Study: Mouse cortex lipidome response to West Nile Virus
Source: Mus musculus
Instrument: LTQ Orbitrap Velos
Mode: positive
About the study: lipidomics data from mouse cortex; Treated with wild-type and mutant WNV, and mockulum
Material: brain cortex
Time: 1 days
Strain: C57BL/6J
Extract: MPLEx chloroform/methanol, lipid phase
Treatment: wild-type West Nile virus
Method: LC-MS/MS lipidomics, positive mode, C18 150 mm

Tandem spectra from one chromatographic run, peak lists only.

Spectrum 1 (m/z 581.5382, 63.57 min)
268.2675, 38;
405.3845, 80;
496.2999, 25;
525.2625, 1000;
526.3033, 199;
565.4909, 42

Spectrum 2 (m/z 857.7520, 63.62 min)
104.9920, 143;
116.9921, 64;
135.0044, 78;
184.0731, 1000;
185.0763, 118;
207.9976, 155;
388.8546, 59;
410.4979, 58;
419.6708, 56;
632.6097, 70;
673.5081, 87;
733.6224, 78;
734.5033, 58;
734.7112, 59

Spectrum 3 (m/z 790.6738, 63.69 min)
184.0269, 393;
283.2644, 89;
443.3840, 94;
605.5749, 1000;
610.7358, 87;
630.5111, 91;
648.5500, 182;
649.5458, 284;
667.9484, 102;
690.8348, 111;
734.8198, 98;
747.6460, 331;
772.4899, 192;
784.6119, 97

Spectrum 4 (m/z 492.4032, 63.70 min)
192.2385, 173;
205.8510, 679;
378.2192, 697;
432.3365, 1000;
449.9421, 214;
472.2807, 282

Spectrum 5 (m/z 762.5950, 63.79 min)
183.9833, 1000;
185.0388, 53;
281.0675, 30;
283.0352, 37;
505.2711, 29;
506.3038, 21;
507.2310, 33;
621.6505, 23;
744.7134, 24

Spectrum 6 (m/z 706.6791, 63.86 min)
95.0852, 45;
121.1017, 26;
123.1166, 24;
124.9998, 69;
178.0793, 26;
184.0730, 1000;
261.0662, 26;
264.2673, 88;
313.2961, 25;
327.0775, 105;
328.0800, 83;
409.3286, 34;
453.2187, 37;
454.2219, 69

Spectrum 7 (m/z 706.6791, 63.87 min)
183.9920, 296;
407.3535, 202;
409.3159, 125;
565.6818, 207;
579.4319, 257;
580.3868, 1000;
581.3884, 86;
601.5280, 323;
630.6591, 130;
648.6011, 256;
651.6561, 62;
661.6362, 70;
688.5668, 224;
689.6283, 301

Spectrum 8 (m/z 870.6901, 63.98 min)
183.9359, 1000;
451.1882, 50;
520.4475, 43;
526.1273, 62;
687.5603, 52;
772.8439, 57;
811.8414, 53;
812.9412, 41;
834.8810, 41;
842.0328, 54;
851.8732, 174;
852.6501, 164;
853.7750, 44;
861.3079, 52

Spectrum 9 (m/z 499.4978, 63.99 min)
122.9122, 331;
301.2673, 658;
335.2982, 656;
427.3997, 585;
441.3424, 1000;
471.6758, 303;
481.4326, 520;
482.5582, 236

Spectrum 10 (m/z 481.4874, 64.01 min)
388.3870, 21;
389.4590, 51;
406.4077, 55;
407.4156, 200;
409.4170, 26;
425.5085, 30;
426.4547, 342;
427.4505, 1000

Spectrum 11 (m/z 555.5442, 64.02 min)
223.2620, 322;
293.1695, 263;
311.2697, 310;
321.0775, 307;
372.0296, 364;
423.3399, 271;
439.1997, 864;
447.4269, 341;
495.9372, 538;
497.4299, 396;
499.2917, 1000;
500.3427, 299;
519.5466, 289;
537.3618, 579

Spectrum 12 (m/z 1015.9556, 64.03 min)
389.4250, 983;
403.3332, 241;
429.2867, 269;
628.6003, 278;
629.6162, 364;
630.7471, 583;
631.6641, 261;
651.6461, 412;
707.6195, 774;
708.6394, 964;
955.9906, 619;
997.1400, 280;
997.9659, 1000;
998.9580, 339

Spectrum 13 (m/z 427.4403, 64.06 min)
244.1609, 465;
258.2789, 389;
259.1299, 449;
286.3082, 539;
287.1973, 1000;
300.2663, 493;
301.2926, 486;
314.3733, 531;
315.3207, 564;
328.3379, 416;
329.3423, 955;
343.2937, 618;
371.3660, 356;
407.4217, 561

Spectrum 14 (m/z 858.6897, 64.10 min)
183.9621, 1000;
185.0397, 147;
207.9102, 115;
537.2460, 124;
594.6779, 82;
652.7721, 69;
673.6102, 69;
674.6630, 445;
761.4044, 67;
762.5864, 63;
772.5978, 206;
817.3750, 177;
840.8610, 70;
841.7532, 210

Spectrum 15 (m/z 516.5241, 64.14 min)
147.0817, 199;
156.1225, 495;
265.9436, 376;
329.3780, 439;
364.1936, 925;
400.2740, 1000;
427.6541, 459;
470.0449, 306;
488.2771, 869;
498.5091, 970

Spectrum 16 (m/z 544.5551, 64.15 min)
176.1550, 386;
214.0662, 542;
356.2865, 592;
358.2045, 761;
391.2985, 613;
408.9693, 455;
471.6804, 432;
477.1451, 509;
498.8792, 725;
502.0464, 414;
503.4181, 918;
508.3267, 1000;
526.8594, 995;
527.9390, 806

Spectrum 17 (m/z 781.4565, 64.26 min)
203.1125, 338;
264.2421, 284;
425.3290, 674;
601.7612, 637;
621.5621, 105;
651.6938, 546;
656.8325, 246;
658.6213, 235;
704.8885, 178;
722.5448, 547;
737.7446, 257;
738.6351, 1000;
746.8690, 322;
763.6512, 555

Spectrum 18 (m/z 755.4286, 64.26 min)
340.0623, 155;
341.1035, 107;
342.0963, 154;
363.4421, 178;
379.3675, 1000;
380.3510, 516;
381.3732, 761;
382.3005, 36;
614.7747, 50;
695.5602, 50;
696.6191, 52;
736.9832, 83;
737.8466, 409;
738.5114, 682

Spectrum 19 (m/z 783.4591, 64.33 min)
184.0252, 523;
393.3701, 110;
578.8314, 86;
600.7284, 92;
603.7416, 272;
604.7880, 118;
621.7812, 214;
642.6239, 135;
651.8546, 80;
723.8555, 221;
724.5454, 1000;
740.7357, 261;
766.0625, 310;
774.8922, 85

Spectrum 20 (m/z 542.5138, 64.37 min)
313.1822, 1000;
418.1741, 639;
440.8828, 804;
470.3641, 299;
483.2719, 144;
487.2962, 481;
507.7034, 302

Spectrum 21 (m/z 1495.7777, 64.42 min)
597.5291, 202;
598.4855, 195;
599.4874, 153;
623.6042, 260;
624.5360, 174;
871.4576, 868;
872.4666, 848;
873.4973, 519;
895.5250, 85;
896.4021, 92;
897.4846, 1000;
898.4919, 959;
899.5819, 249;
923.6229, 80

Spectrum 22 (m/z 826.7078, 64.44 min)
390.0269, 68;
486.1699, 112;
645.7479, 246;
646.8131, 1000;
648.8383, 251;
664.6702, 795;
673.5771, 759;
674.5131, 204;
685.8560, 70;
767.7550, 258;
771.7904, 172;
783.6869, 85;
808.7610, 455;
818.4120, 65

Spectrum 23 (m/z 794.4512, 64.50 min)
130.8965, 25;
148.1355, 25;
184.0719, 96;
245.2370, 26;
252.2678, 106;
264.2680, 1000;
282.2798, 103;
292.2993, 48;
448.8103, 25;
527.0398, 25;
653.5314, 36;
716.8013, 27;
754.4577, 31;
772.2026, 27

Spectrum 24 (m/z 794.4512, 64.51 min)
253.3206, 22;
264.2210, 386;
376.4292, 55;
393.9682, 38;
448.3665, 33;
602.6451, 68;
614.7350, 1000;
616.8787, 175;
632.8032, 229;
707.6427, 21

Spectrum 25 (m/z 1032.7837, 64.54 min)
623.5978, 173;
624.5797, 413;
625.5557, 146;
651.5991, 388;
652.5880, 1000;
653.5714, 362

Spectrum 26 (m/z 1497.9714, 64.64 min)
599.5052, 324;
600.6006, 229;
623.6146, 221;
848.5826, 222;
871.6149, 253;
872.5864, 390;
873.5316, 826;
874.4971, 914;
875.5840, 540;
897.5963, 748;
898.5504, 992;
899.5132, 1000;
900.5117, 748;
924.6465, 262

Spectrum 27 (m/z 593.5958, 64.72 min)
137.0363, 33;
153.1448, 19;
184.1188, 21;
309.3719, 333;
310.3485, 51;
327.3636, 106;
340.0742, 19;
453.4348, 30;
522.7804, 33;
527.6537, 21;
548.6307, 83;
575.4908, 64;
576.6322, 28;
593.6024, 1000

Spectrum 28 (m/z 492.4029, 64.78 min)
220.2755, 408;
253.1820, 249;
255.2082, 353;
321.2097, 241;
378.3997, 216;
387.4095, 325;
394.4521, 232;
421.7373, 1000;
435.5089, 718;
436.9980, 254;
445.1265, 239;
473.5265, 548;
474.3605, 283;
475.3585, 581

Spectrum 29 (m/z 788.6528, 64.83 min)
183.9903, 1000;
392.2538, 92;
404.3216, 42;
421.2198, 41;
505.4191, 85;
507.2113, 44;
518.3325, 45;
647.6711, 184;
653.6063, 47;
664.4613, 61;
745.5312, 210;
761.8970, 59;
770.8898, 294;
771.7941, 63

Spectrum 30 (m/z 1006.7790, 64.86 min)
341.2905, 74;
402.3672, 32;
403.4147, 40;
428.3943, 50;
431.4456, 36;
445.1311, 38;
451.4706, 50;
599.6216, 183;
611.4625, 30;
627.6072, 1000;
724.5194, 41;
750.8065, 31;
969.7820, 35;
988.1387, 76

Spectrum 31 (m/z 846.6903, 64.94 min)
184.0388, 1000;
457.0321, 40;
489.3447, 55;
505.2994, 41;
543.4111, 30;
590.4116, 58;
608.5183, 43;
610.6213, 27;
661.5751, 52;
663.5412, 27;
807.6992, 38;
816.8086, 33;
828.0441, 61;
828.7380, 71

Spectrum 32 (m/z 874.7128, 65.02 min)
184.0248, 1000;
185.0220, 235;
186.0613, 97;
610.5879, 25;
651.6110, 26;
689.8582, 28;
856.9083, 25

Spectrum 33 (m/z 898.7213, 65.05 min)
183.9804, 1000;
624.4713, 368;
625.5898, 466;
647.6249, 158;
713.4031, 203;
757.4438, 147;
812.8263, 179;
820.8701, 159;
838.8763, 243;
839.6460, 434;
859.7938, 146;
879.9220, 823;
880.8479, 515;
881.4689, 216

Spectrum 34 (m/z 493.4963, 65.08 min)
402.4454, 38;
404.4856, 30;
419.4278, 74;
420.4314, 164;
439.4623, 433;
440.4549, 1000

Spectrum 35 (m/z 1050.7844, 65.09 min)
302.3412, 102;
400.3590, 582;
424.4434, 129;
428.2539, 242;
474.4565, 111;
526.3452, 644;
544.4594, 160;
690.7132, 149;
725.6853, 102;
746.5887, 395;
764.5806, 1000;
766.6118, 196;
867.8259, 122;
1032.7108, 273

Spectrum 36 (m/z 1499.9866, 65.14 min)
256.9585, 156;
273.9745, 67;
274.9691, 1000;
275.9733, 134;
276.9725, 126;
597.0947, 68;
602.5233, 136;
624.5173, 84;
912.5959, 68;
1019.0281, 72;
1191.4551, 81;
1262.3636, 79;
1296.1968, 67;
1297.7489, 250

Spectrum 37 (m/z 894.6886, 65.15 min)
146.9817, 1000;
184.0732, 89;
265.2523, 28;
467.2530, 48;
689.6437, 410;
711.6251, 709;
835.6184, 183;
894.6908, 76

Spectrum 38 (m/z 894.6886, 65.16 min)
711.5918, 191;
835.6556, 1000;
836.6263, 47;
876.6348, 21

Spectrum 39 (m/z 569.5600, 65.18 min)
176.7844, 19;
283.3435, 19;
299.2730, 14;
317.3229, 23;
349.6825, 25;
387.3542, 41;
415.6880, 40;
419.2490, 32;
473.4213, 13;
485.1604, 17;
510.4491, 13;
513.3596, 30;
519.8434, 32;
569.5662, 1000

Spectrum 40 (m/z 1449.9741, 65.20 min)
573.4562, 227;
574.5054, 372;
576.6127, 376;
600.5031, 309;
601.5895, 227;
847.5214, 617;
848.5541, 720;
849.4908, 571;
850.6329, 556;
851.6991, 434;
873.4224, 546;
874.5084, 743;
875.5094, 1000;
876.5803, 618

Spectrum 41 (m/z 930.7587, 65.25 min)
142.8623, 554;
184.0712, 1000;
314.1469, 722;
320.9845, 603;
356.0699, 599;
388.0121, 583;
417.2856, 658;
422.9294, 665;
518.3021, 657;
576.2045, 630;
654.5438, 689;
680.9175, 676;
881.6875, 629;
885.5080, 647

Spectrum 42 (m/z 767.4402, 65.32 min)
427.0923, 170;
451.7645, 162;
452.4857, 486;
507.6609, 321;
587.5647, 510;
589.4554, 1000;
590.3715, 295;
605.6300, 598;
643.5403, 264;
653.7432, 595;
693.8651, 338;
731.6648, 237;
749.8665, 861

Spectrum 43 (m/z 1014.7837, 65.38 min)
93.0699, 49;
95.0855, 55;
97.0648, 37;
107.0855, 37;
109.1012, 36;
121.1012, 44;
279.2680, 87;
282.2790, 235;
307.2993, 54;
310.3103, 332;
385.2735, 145;
532.5449, 765;
612.5110, 52;
630.5215, 1000

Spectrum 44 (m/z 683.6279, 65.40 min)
298.2249, 49;
341.1703, 86;
355.1658, 137;
383.3817, 153;
384.4340, 169;
410.4422, 127;
429.1409, 1000;
494.5718, 71;
522.6268, 41;
577.6761, 42;
578.8433, 47;
620.9219, 41;
665.6363, 216;
666.6133, 504

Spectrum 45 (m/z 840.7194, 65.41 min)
208.0542, 337;
409.7016, 110;
633.7157, 212;
655.6742, 337;
678.6844, 307;
700.0101, 217;
752.9625, 144;
753.6469, 283;
765.8623, 102;
777.5421, 207;
781.5992, 532;
784.6548, 114;
797.6614, 138;
822.4890, 1000

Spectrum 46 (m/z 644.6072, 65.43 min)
262.2268, 247;
264.2295, 391;
265.2452, 407;
266.2906, 158;
341.3012, 51;
396.7213, 46;
479.5317, 61;
585.4119, 62;
600.5732, 42;
609.5380, 230;
614.5944, 100;
626.5911, 1000;
627.6259, 447;
628.4742, 53

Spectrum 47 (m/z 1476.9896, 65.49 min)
600.5098, 297;
601.6928, 384;
602.5817, 401;
849.5482, 397;
850.6321, 344;
873.5438, 662;
874.5435, 637;
875.5842, 1000;
876.5526, 785;
877.5486, 666;
878.5258, 465;
901.6155, 504;
902.7050, 259;
1458.1605, 257

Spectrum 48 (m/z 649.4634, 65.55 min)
347.1529, 41;
348.1972, 65;
349.2812, 29;
363.2791, 33;
385.2467, 44;
386.2655, 112;
387.2783, 62;
441.3476, 302;
442.3163, 1000;
443.3186, 826;
537.4587, 35;
592.4864, 139;
593.4595, 443

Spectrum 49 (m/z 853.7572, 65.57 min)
95.0861, 78;
120.9658, 580;
164.0080, 1000;
184.0733, 218;
280.3002, 135;
292.2994, 543;
293.3026, 340;
320.3291, 162;
321.3347, 109;
413.1361, 120;
673.6700, 119;
690.6461, 685;
712.6274, 705;
810.6016, 216

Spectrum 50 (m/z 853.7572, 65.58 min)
597.6597, 57;
661.6951, 44;
672.6797, 150;
673.6887, 1000;
675.7491, 109;
690.7566, 85;
691.7885, 380;
712.6665, 125;
808.0603, 36;
809.6937, 74;
810.6833, 195;
817.9055, 64;
835.9528, 168;
836.7021, 55

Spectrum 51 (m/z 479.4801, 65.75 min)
387.4336, 44;
389.4723, 34;
405.4548, 156;
407.4724, 29;
425.4423, 1000;
426.4868, 25

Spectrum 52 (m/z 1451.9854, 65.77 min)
575.5981, 296;
576.6496, 205;
601.6436, 353;
602.5825, 255;
849.4774, 786;
850.6224, 929;
851.6083, 532;
875.5795, 653;
876.4707, 1000;
877.6700, 287;
901.5713, 241;
1329.0955, 208;
1433.2704, 229;
1434.0806, 351

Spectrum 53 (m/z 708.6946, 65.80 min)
184.0732, 31;
439.2041, 42;
495.2644, 794;
551.3277, 1000;
607.3902, 533;
663.4512, 104

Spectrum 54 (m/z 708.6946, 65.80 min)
250.1472, 112;
263.3243, 107;
269.2897, 111;
493.2509, 119;
537.6470, 136;
540.4470, 98;
581.6902, 223;
582.6142, 118;
589.5178, 117;
604.4386, 106;
631.5244, 108;
649.6929, 168;
664.5106, 1000;
691.5430, 380

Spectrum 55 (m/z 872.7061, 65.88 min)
184.0627, 1000;
361.3495, 34;
543.3376, 35;
598.6566, 108;
599.6118, 206;
608.5404, 108;
687.6991, 41;
704.5642, 47;
800.4545, 45;
811.7369, 41;
812.5952, 37;
835.1045, 68;
853.9963, 72;
854.9399, 105

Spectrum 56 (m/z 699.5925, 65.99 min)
269.2420, 65;
357.2791, 498;
375.3278, 110;
385.4200, 31;
411.3058, 25;
429.3141, 1000;
447.4082, 31;
681.0595, 94;
681.7098, 603;
682.6740, 44

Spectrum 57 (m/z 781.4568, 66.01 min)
263.2684, 43;
340.0465, 88;
389.4435, 209;
407.3944, 1000;
408.1391, 38;
508.7554, 30;
652.5432, 20;
683.6941, 36;
722.8051, 40;
763.9388, 141;
764.5612, 248

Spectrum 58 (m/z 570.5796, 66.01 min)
134.9321, 107;
188.2123, 131;
199.1119, 116;
213.1190, 160;
440.4152, 115;
451.2592, 117;
461.5114, 312;
462.4846, 122;
526.5242, 113;
533.6956, 375;
539.4766, 156;
553.4935, 317;
554.5210, 1000;
570.5741, 354

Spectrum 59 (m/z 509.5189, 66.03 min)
417.4777, 42;
434.5095, 64;
435.5028, 182;
453.4959, 33;
454.5443, 362;
455.5179, 1000

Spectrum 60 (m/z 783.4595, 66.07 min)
184.0515, 41;
307.2167, 38;
340.0654, 127;
341.0036, 45;
341.9969, 95;
389.4207, 238;
391.3225, 332;
392.3843, 39;
407.3602, 1000;
408.4654, 525;
409.3807, 848;
724.5577, 82;
765.1964, 99;
766.3466, 795

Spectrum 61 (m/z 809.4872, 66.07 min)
497.3972, 549;
629.8860, 492;
636.4688, 282;
647.9296, 390;
791.6447, 1000;
792.5630, 366

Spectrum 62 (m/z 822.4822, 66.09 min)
292.3319, 228;
359.1843, 159;
472.0309, 157;
497.3513, 152;
538.1470, 159;
569.2622, 248;
597.7144, 290;
630.9412, 233;
642.8715, 1000;
644.8682, 188;
660.5560, 639;
793.1823, 229;
804.9480, 227;
813.6160, 225

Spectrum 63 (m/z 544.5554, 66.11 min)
309.0126, 357;
329.1913, 502;
385.3511, 520;
463.7720, 272;
501.5845, 190;
526.6213, 1000

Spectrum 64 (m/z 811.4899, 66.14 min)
184.0155, 1000;
185.0604, 120;
628.5871, 114;
630.5140, 295;
631.7137, 827;
633.8135, 107;
648.6265, 130;
649.6885, 366;
713.5492, 401;
751.6222, 225;
752.5815, 309;
768.7433, 291;
793.6124, 285;
794.6310, 137

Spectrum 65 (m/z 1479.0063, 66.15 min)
601.6530, 217;
602.5558, 327;
603.6630, 339;
604.6469, 213;
851.5966, 181;
874.5114, 193;
875.5914, 574;
876.5453, 978;
877.4926, 1000;
878.5568, 409;
879.5554, 191;
901.6486, 145;
902.5732, 146;
903.6709, 214

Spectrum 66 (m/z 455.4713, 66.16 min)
136.0811, 621;
152.1554, 310;
172.0968, 303;
197.1597, 361;
210.1611, 313;
224.2486, 432;
257.2839, 491;
300.3353, 564;
313.6764, 470;
315.3062, 412;
343.2627, 1000;
379.3499, 336;
383.2655, 509;
437.4768, 492

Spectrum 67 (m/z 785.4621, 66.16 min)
184.0920, 126;
185.0457, 75;
342.1047, 183;
407.3602, 209;
409.4271, 432;
413.4669, 374;
477.3738, 285;
613.6067, 343;
726.6786, 1000;
767.7473, 861

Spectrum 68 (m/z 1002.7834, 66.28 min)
399.2283, 149;
591.5996, 250;
652.7085, 226;
734.7410, 171;
825.0300, 184;
901.7982, 300;
918.0292, 599;
942.1793, 193;
943.8143, 704;
964.2013, 231;
968.4503, 263;
984.6370, 1000;
985.5441, 218;
988.9486, 158

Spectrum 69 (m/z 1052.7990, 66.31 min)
355.4290, 69;
426.3533, 81;
441.5317, 70;
526.3820, 352;
743.7928, 60;
749.0944, 68;
762.0769, 67;
766.6759, 746;
768.7557, 68;
869.8696, 187;
991.0690, 141;
993.8378, 1000;
1009.9802, 105;
1034.9105, 298

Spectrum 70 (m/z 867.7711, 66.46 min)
475.2566, 38;
674.7622, 50;
675.8533, 120;
686.6990, 58;
687.7769, 1000;
689.6986, 158;
704.7062, 40;
705.8368, 432;
710.9844, 52;
739.7639, 47;
779.7794, 76;
809.8630, 85;
821.6471, 41;
849.8438, 158

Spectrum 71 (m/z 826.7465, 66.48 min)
257.1348, 199;
259.0977, 87;
329.3267, 694;
507.5396, 1000;
543.4170, 97;
580.6108, 76;
663.7255, 246;
685.6530, 72;
691.7747, 103;
763.7971, 656;
767.9257, 109;
781.5327, 267;
808.8077, 450;
809.8069, 344

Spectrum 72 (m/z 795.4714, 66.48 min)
95.0855, 51;
109.1007, 38;
123.1167, 49;
147.1166, 34;
184.0724, 62;
197.0803, 1000;
264.2679, 232;
265.2715, 149;
283.2830, 37;
291.8056, 36;
379.9731, 31;
404.7811, 32;
466.7948, 32;
773.0789, 31

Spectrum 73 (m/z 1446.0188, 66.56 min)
575.9040, 209;
623.5532, 216;
822.0814, 221;
848.6731, 249;
849.5652, 551;
850.4352, 373;
853.6656, 235;
871.5955, 1000;
872.3860, 904;
897.9701, 205;
898.7938, 606;
899.6456, 543;
1178.8937, 200;
1411.3463, 199

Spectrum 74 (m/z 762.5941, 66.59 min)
183.9898, 1000;
185.0124, 81;
186.0337, 24;
577.5114, 22;
621.6412, 26;
744.7437, 38

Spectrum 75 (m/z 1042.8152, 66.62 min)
93.0699, 22;
307.2994, 24;
310.3101, 206;
385.2734, 151;
542.5652, 27;
560.5762, 767;
578.5863, 39;
640.5415, 49;
658.5525, 1000

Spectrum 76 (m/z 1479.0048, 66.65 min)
601.6140, 150;
602.6427, 158;
603.6422, 329;
604.5774, 278;
605.6495, 126;
854.6581, 118;
875.7257, 362;
876.5698, 759;
877.6125, 1000;
878.5466, 948;
879.6285, 697;
880.6748, 202;
902.7465, 114;
1463.0837, 189

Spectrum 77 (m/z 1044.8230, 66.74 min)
310.3099, 341;
311.3128, 166;
385.2735, 120;
386.2761, 169;
389.3045, 156;
558.5601, 585;
560.5759, 376;
561.5792, 820;
562.5820, 626;
579.5891, 63;
656.5366, 830;
658.5518, 403;
659.5551, 1000;
660.5585, 865

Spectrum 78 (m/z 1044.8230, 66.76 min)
558.7130, 54;
561.8573, 67;
562.6823, 53;
578.7076, 56;
579.7433, 72;
580.6437, 83;
637.8192, 74;
656.6146, 635;
658.5601, 425;
659.5559, 841;
660.5616, 882;
1008.9333, 53;
1025.9275, 136;
1026.8966, 1000

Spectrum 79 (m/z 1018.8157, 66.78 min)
348.2808, 78;
550.5698, 126;
611.8638, 204;
630.6171, 1000;
631.7020, 54;
657.8271, 58;
735.7159, 70;
850.5419, 52;
851.6801, 60;
976.8801, 168;
999.9365, 198;
1000.9335, 515;
1001.7025, 91;
1011.6270, 82

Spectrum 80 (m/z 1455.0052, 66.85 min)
576.5692, 250;
605.6046, 394;
849.6259, 384;
850.5453, 998;
851.5679, 825;
852.5581, 1000;
853.5261, 537;
876.6499, 323;
877.6238, 664;
878.5656, 660;
879.5652, 845;
880.5192, 711;
881.5129, 528;
1437.3049, 445

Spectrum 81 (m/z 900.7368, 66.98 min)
274.9256, 58;
276.2219, 39;
292.2839, 35;
340.2766, 58;
540.3266, 27;
625.7057, 54;
626.5818, 1000;
627.6106, 543;
636.6328, 31;
715.6290, 23;
872.1794, 62;
872.9491, 47;
882.0021, 91;
882.8370, 57

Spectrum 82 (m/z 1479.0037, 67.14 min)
601.5626, 221;
602.5455, 240;
603.5615, 322;
604.5555, 264;
605.5956, 71;
851.5223, 48;
852.5294, 52;
875.4879, 694;
876.5482, 908;
877.5323, 1000;
878.5339, 811;
879.5557, 285;
902.6732, 69;
903.5598, 47

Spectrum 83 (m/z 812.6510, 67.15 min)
95.0854, 41;
109.1011, 29;
120.9659, 109;
123.1161, 29;
146.9812, 27;
149.1318, 22;
184.0729, 1000;
185.0767, 130;
186.0763, 47;
197.0801, 69;
207.9976, 583;
264.2678, 24;
605.5496, 142;
627.5331, 70

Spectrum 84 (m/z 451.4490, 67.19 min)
359.3732, 50;
361.4284, 27;
377.4394, 155;
379.3995, 41;
397.4260, 1000

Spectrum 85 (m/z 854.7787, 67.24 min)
279.0114, 135;
424.3625, 92;
517.7755, 74;
589.2768, 59;
590.6898, 53;
657.4646, 101;
795.8853, 218;
811.4604, 184;
830.3975, 51;
836.5730, 1000;
840.6317, 114

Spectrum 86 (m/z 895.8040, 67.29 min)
367.1809, 136;
511.6955, 124;
549.6261, 154;
611.2227, 280;
613.3718, 211;
637.5383, 186;
638.5360, 117;
776.5525, 127;
785.5660, 247;
797.6440, 162;
810.0947, 215;
836.7238, 123;
877.4316, 540;
878.1409, 1000

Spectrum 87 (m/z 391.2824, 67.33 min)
71.1017, 73;
109.1070, 88;
123.0242, 56;
148.9674, 1000;
163.0978, 102;
167.0560, 72;
261.1355, 100;
278.1577, 72;
279.0512, 659;
285.0128, 161;
294.2940, 272;
317.2320, 87;
333.3861, 95;
373.3499, 948

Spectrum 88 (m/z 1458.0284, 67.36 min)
578.5779, 493;
604.6602, 277;
605.6707, 380;
807.0282, 217;
807.7775, 212;
852.6470, 785;
853.6014, 1000;
854.5079, 607;
855.6052, 311;
878.6694, 686;
879.7473, 809;
880.5829, 603;
881.7173, 464;
1440.2446, 485

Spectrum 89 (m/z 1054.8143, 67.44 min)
443.4454, 78;
526.5394, 192;
703.7985, 86;
750.7107, 72;
768.6283, 313;
802.5259, 63;
837.9430, 71;
871.9478, 222;
913.8942, 152;
995.8660, 1000;
997.1161, 59;
1036.4320, 232;
1037.1580, 248;
1037.9480, 59

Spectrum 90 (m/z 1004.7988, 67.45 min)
369.3222, 728;
496.5068, 564;
638.8694, 454;
687.0109, 675;
725.2780, 523;
740.5283, 472;
748.7399, 558;
766.7212, 933;
862.4111, 549;
944.8518, 691;
946.0385, 486;
986.1692, 1000;
988.2090, 681;
997.4930, 567

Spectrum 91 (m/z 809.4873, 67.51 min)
340.0675, 145;
434.4247, 20;
435.4215, 1000;
791.9799, 148;
792.6174, 130
